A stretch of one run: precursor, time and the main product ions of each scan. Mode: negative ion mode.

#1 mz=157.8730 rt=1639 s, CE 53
msms = [
    (57.9755,100),
    (91.9744,22),
    (88.0817,17),
    (53.0802,16),
    (51.0611,15)
]

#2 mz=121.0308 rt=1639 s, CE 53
msms = [
    (121.0311,100),
    (91.8302,34),
    (57.5382,34),
    (75.4646,31),
    (66.2488,30)
]

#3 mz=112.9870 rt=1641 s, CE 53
msms = [
    (68.9957,100),
    (68.8520,13),
    (73.8806,12),
    (54.5439,12),
    (63.1620,11),
    (57.3745,11),
    (63.2220,10),
    (50.8665,9)
]

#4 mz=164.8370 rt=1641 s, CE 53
msms = [
    (164.8371,100),
    (101.7754,11),
    (95.5637,10),
    (51.9084,8)
]

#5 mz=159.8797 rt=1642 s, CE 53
msms = [
    (141.8691,100),
    (159.8801,81),
    (91.9762,23),
    (57.9756,20),
    (65.0498,16),
    (103.0246,16),
    (52.0779,12)
]

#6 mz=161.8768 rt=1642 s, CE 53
msms = [
    (143.8665,100),
    (161.8772,52),
    (91.9748,27)
]

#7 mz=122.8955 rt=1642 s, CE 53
msms = [
    (91.9734,100),
    (84.9883,63),
    (63.0461,61),
    (68.9508,58)
]

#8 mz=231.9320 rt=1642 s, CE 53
msms = [
    (118.6823,100),
    (155.6506,98),
    (123.3514,95),
    (65.1056,94),
    (123.6575,92),
    (55.8526,92),
    (70.9622,90),
    (116.5230,89),
    (160.8105,88),
    (56.4726,77)
]

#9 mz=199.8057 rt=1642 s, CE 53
msms = [
    (91.9733,100),
    (143.7023,97),
    (113.5201,75),
    (76.9581,69),
    (55.6127,67),
    (58.0502,62)
]

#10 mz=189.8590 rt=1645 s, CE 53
msms = [
    (61.9883,100),
    (143.8665,79),
    (161.8770,51),
    (189.8588,7),
    (126.0976,4)
]

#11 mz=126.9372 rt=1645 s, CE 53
msms = [
    (82.9466,100),
    (84.2119,57),
    (91.9742,48),
    (75.0227,45),
    (72.3458,42),
    (57.1575,41)
]

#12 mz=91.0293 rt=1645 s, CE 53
msms = [
    (91.0295,100),
    (84.6994,80),
    (72.6814,79),
    (53.1560,73),
    (67.6495,73)
]

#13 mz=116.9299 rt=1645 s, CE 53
msms = [
    (99.9268,100),
    (116.9304,59),
    (73.0298,24),
    (53.0325,24)
]

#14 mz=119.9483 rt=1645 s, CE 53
msms = [
    (61.9882,100),
    (94.7211,18),
    (79.4807,14),
    (84.1697,13),
    (60.6342,12),
    (56.7961,12),
    (67.6340,12),
    (53.2402,11),
    (55.9974,10)
]

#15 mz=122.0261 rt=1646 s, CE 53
msms = [
    (61.9883,100),
    (94.0305,70),
    (91.9752,51),
    (70.0110,48),
    (59.9388,47)
]

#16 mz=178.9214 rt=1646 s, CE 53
msms = [
    (57.9755,100),
    (88.1017,36),
    (120.0507,35),
    (67.0760,33),
    (72.0816,29),
    (78.0786,26)
]

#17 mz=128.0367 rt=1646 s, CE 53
msms = [
    (124.0047,100),
    (81.1042,89),
    (76.9028,86),
    (90.1258,83),
    (88.9929,82),
    (77.0820,82),
    (92.9423,81),
    (61.0041,77),
    (53.0771,71),
    (68.9997,69),
    (61.9998,69),
    (52.0540,58)
]

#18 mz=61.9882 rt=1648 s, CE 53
msms = [
    (61.9883,100)
]

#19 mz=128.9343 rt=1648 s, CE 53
msms = [
    (87.1979,100),
    (100.1510,99)
]

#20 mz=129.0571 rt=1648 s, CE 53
msms = [
    (84.9439,100),
    (122.3278,71),
    (88.8564,59),
    (116.3289,55),
    (93.2388,53),
    (62.3094,52),
    (50.8742,50),
    (57.2665,48)
]

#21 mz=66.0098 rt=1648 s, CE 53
msms = [
    (66.0097,100),
    (64.3189,6),
    (58.1081,6)
]

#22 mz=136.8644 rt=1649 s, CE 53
msms = [
    (93.0353,100),
    (136.8638,85),
    (55.3699,42),
    (59.2920,42),
    (57.1753,39)
]

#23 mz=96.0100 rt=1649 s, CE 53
msms = [
    (68.0141,100),
    (50.0033,52),
    (66.6121,51),
    (60.5127,48),
    (50.0990,46),
    (53.2585,45),
    (66.3424,44),
    (57.5554,40),
    (53.8020,38)
]

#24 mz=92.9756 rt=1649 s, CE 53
msms = [
    (65.0145,100),
    (55.5348,64),
    (51.8198,63),
    (83.0818,60),
    (52.6080,51)
]

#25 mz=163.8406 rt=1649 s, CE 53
msms = [
    (66.0099,100),
    (110.6969,94),
    (64.0702,72),
    (91.9737,71),
    (70.2935,69),
    (67.2134,66),
    (74.7907,63),
    (51.5520,56)
]

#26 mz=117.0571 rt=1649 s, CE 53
msms = [
    (99.9269,100),
    (96.8434,31),
    (95.4479,30),
    (60.8495,27),
    (57.9961,26),
    (53.4208,25),
    (51.1642,25),
    (52.5196,24),
    (52.8132,23)
]

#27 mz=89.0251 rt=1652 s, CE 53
msms = [
    (89.0252,100),
    (71.0141,3),
    (87.0094,2),
    (81.8986,1)
]

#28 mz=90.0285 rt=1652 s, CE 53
msms = [
    (90.0284,100),
    (53.1931,7)
]

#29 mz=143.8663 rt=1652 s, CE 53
msms = [
    (88.0910,100),
    (141.6713,87),
    (95.3110,85),
    (57.3230,80),
    (78.3264,76),
    (62.7696,71),
    (83.0652,70),
    (50.8929,67),
    (60.2128,65)
]

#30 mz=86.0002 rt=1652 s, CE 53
msms = [
    (86.0002,100),
    (83.2895,28),
    (58.2073,27),
    (51.0517,22)
]

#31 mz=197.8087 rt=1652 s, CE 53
msms = [
    (162.8401,100),
    (197.8083,31),
    (97.8673,24),
    (160.8433,23)
]

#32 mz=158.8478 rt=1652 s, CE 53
msms = [
    (158.8478,100),
    (126.3581,53),
    (91.9715,48),
    (80.5931,44),
    (85.4887,43)
]

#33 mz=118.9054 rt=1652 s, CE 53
msms = [
    (71.6883,100),
    (102.2932,89),
    (55.6195,79),
    (55.9625,73)
]

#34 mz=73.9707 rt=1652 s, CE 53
msms = [
    (52.3503,100),
    (54.7160,90)
]

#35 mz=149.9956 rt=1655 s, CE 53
msms = [
    (149.9957,100),
    (106.0058,50),
    (77.5890,35),
    (121.5634,34),
    (81.1989,33),
    (53.7240,33)
]

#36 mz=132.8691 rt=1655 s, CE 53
msms = [
    (132.8692,100),
    (88.2606,16),
    (57.0738,16),
    (131.0337,14),
    (91.5499,14),
    (88.2779,13),
    (62.4725,12),
    (55.7471,11),
    (62.3964,11)
]

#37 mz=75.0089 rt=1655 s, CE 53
msms = [
    (75.0089,100),
    (52.3198,18)
]

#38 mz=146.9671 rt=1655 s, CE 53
msms = [
    (61.9882,100),
    (110.0078,6),
    (102.9500,6),
    (89.0252,5),
    (93.0888,5),
    (91.9742,5),
    (52.9217,4)
]

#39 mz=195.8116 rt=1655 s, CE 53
msms = [
    (160.8428,100),
    (195.8113,32),
    (153.9892,14),
    (67.8848,11)
]

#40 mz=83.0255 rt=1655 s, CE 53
msms = [
    (83.0256,100),
    (57.9128,32),
    (76.9900,32),
    (57.9160,30)
]

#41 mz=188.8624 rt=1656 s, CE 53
msms = [
    (170.7953,100),
    (91.9756,94),
    (93.1886,93),
    (116.0675,82),
    (51.4827,82),
    (88.3395,77),
    (86.4809,76),
    (52.8755,75),
    (52.2483,61)
]

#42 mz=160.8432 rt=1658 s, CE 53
msms = [
    (160.8433,100),
    (86.9753,3),
    (139.5564,3),
    (115.4501,3),
    (58.9783,3),
    (104.5802,3),
    (122.3005,2),
    (55.2802,2),
    (56.3890,2),
    (62.3529,2),
    (52.3441,2)
]

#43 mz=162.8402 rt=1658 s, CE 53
msms = [
    (162.8404,100),
    (136.0388,3),
    (56.4258,3),
    (60.0741,2)
]

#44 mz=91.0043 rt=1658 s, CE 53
msms = [
    (87.8037,100),
    (63.5742,82),
    (52.3442,76)
]

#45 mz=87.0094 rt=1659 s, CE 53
msms = [
    (87.0095,100),
    (78.9463,49),
    (59.0138,45),
    (76.0399,44),
    (61.9861,42)
]

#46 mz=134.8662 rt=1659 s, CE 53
msms = [
    (134.8664,100),
    (99.4677,16),
    (129.6601,15),
    (66.1689,14),
    (74.1823,13),
    (79.8283,13),
    (73.5752,13),
    (50.8693,13),
    (57.3056,12),
    (64.1051,12)
]

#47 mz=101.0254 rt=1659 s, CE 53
msms = [
    (90.5661,100),
    (73.6132,88),
    (79.2481,84),
    (97.6020,84),
    (79.0249,82),
    (87.1151,79),
    (73.0295,78),
    (76.5005,77),
    (76.4058,75),
    (75.4508,75),
    (59.7240,72)
]

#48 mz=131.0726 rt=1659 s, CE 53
msms = [
    (85.0663,100),
    (125.5872,84),
    (82.5562,73),
    (104.5093,72),
    (62.6410,63)
]

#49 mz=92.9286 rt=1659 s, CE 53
msms = [
    (73.6437,100),
    (78.3205,93),
    (90.1855,83),
    (60.2425,79)
]

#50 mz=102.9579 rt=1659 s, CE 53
msms = [
    (59.0137,100),
    (83.1133,49),
    (56.9102,48),
    (65.9874,46),
    (66.0350,44)
]

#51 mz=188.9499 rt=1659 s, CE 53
msms = [
    (119.3550,100),
    (61.9883,99),
    (144.9599,92),
    (154.6565,87),
    (95.6948,86)
]

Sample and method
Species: Rattus norvegicus
MS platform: Thermo Q Exactive Orbitrap
Run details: treatment: vehicle (saline); material: serum; health: chronic social isolation (depression model); time: 3 weeks treatment; chromatography: HILIC; SeQuant ZIC-HILIC (150 x 2.1mm,5um); group: Chronic social isolation
Dataset: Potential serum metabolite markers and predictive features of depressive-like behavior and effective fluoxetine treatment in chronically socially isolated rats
